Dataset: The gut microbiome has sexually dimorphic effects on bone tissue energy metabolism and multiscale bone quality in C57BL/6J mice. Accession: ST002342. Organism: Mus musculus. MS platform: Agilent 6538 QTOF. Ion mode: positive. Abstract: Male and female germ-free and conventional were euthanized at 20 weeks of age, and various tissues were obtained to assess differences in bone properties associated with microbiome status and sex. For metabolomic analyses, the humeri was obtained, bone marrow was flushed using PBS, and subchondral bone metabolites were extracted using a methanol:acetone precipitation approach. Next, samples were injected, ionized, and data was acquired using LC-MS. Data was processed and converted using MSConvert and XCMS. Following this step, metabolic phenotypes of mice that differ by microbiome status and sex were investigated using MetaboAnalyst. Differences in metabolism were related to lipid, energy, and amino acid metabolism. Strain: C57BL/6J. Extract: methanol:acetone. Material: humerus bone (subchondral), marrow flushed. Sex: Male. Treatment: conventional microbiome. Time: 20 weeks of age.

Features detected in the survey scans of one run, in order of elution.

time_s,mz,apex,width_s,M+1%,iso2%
262,775.928,7.7e3,7,-,-
262,938.904,7.1e3,12,-,-
265,370.175,1.2e4,10,-,-
265,654.379,8.3e3,8,-,-
265,104.406,6.2e3,16,-,-
265,333.950,5.6e3,5,-,-
265,553.881,5.5e3,7,-,-
266,670.356,1.2e4,11,91,-
266,537.906,6.7e3,7,-,-
267,547.930,5.5e3,8,-,-
269,400.939,1.1e4,14,-,-
269,757.353,8.3e3,8,-,-
269,416.910,8.2e3,12,-,-
269,384.967,6.1e3,8,-,-
269,104.424,5.2e3,11,-,-
270,668.367,7.6e3,8,65,-
271,104.229,1.1e4,12,-,-
271,660.380,6.4e3,8,-,-
273,321.928,9.6e3,14,-,-
274,337.902,9.4e3,12,-,-
274,104.257,9.4e3,10,-,-
274,137.110,8.5e3,38,-,-
274,786.494,5.5e3,11,-,-
274,305.957,5.0e3,11,-,-
274,676.393,4.1e3,7,-,-
274,104.516,3.6e3,12,-,-
276,112.891,1.2e4,18,-,-
276,242.922,7.4e3,11,-,-
276,269.917,4.7e3,8,-,-
276,407.014,3.8e3,8,-,-
277,684.376,1.2e4,11,71,-
277,111.088,6.8e3,33,-,-
278,406.993,3.9e3,5,-,-
280,401.176,6.5e3,5,-,-
280,354.977,6.0e3,14,-,-
281,339.003,8.5e3,10,-,-
281,690.376,6.7e3,10,77,-
281,327.984,5.7e3,11,-,-
281,328.009,5.7e3,11,-,-
281,323.033,5.4e3,8,-,-
281,251.198,4.7e3,8,-,-
281,343.958,4.3e3,11,-,-
282,114.062,1.3e4,14,-,-
282,210.043,9.8e3,10,-,-
282,222.164,9.0e3,12,-,-
282,345.061,7.1e3,8,-,-
282,200.064,7.0e3,10,-,-
282,316.206,6.1e3,8,-,-
282,261.083,5.8e3,11,-,-
282,107.070,5.7e3,29,-,-
282,682.394,5.0e3,5,-,-
284,241.996,1.2e4,11,-,-
284,226.022,1.2e4,10,-,-
284,131.046,7.4e3,7,-,-
284,801.379,5.8e3,7,-,-
284,774.534,5.3e3,7,-,-
284,706.894,4.7e3,8,-,-
284,299.037,4.4e3,11,-,-
285,226.037,1.3e4,7,-,-
285,304.147,9.2e3,11,-,-
285,257.990,9.1e3,10,-,-
285,182.075,8.9e3,8,-,-
285,748.516,8.6e3,8,-,-
285,147.041,7.6e3,5,-,-
285,118.082,5.4e3,7,-,-
285,116.102,4.3e3,14,-,-
286,714.376,1.3e4,10,75,-
286,724.516,6.7e3,8,-,-
286,178.020,5.4e3,7,-,-
286,212.140,3.7e3,12,-,-
286,812.503,3.6e3,7,-,-
288,790.527,1.0e4,11,-,-
288,354.244,9.4e3,7,-,-
288,133.028,9.4e3,5,-,-
288,706.395,6.7e3,8,-,-
288,225.964,5.6e3,5,-,-
288,852.477,4.8e3,7,-,-
289,786.494,1.1e4,5,-,-
289,768.544,9.2e3,10,-,-
289,802.472,8.3e3,5,-,-
289,788.505,6.9e3,14,-,-
289,376.221,6.2e3,7,-,-
289,193.996,6.1e3,5,-,-
289,453.164,4.3e3,8,-,-
291,310.052,9.5e3,7,-,-
291,134.093,8.0e3,52,-,-
291,806.497,6.8e3,11,-,-
291,326.028,6.8e3,7,-,-
291,332.034,5.9e3,8,-,-
291,766.521,5.7e3,8,-,-
291,453.157,4.8e3,12,-,-
291,176.141,3.1e3,7,-,-
292,363.978,1.0e4,8,-,-
292,579.084,9.1e3,7,-,-
293,789.433,1.0e4,7,-,-
293,406.214,8.4e3,8,-,-
293,121.086,7.9e3,8,-,-
293,595.052,6.8e3,7,-,-
295,114.891,1.3e4,12,-,-
295,258.896,1.2e4,11,-,-
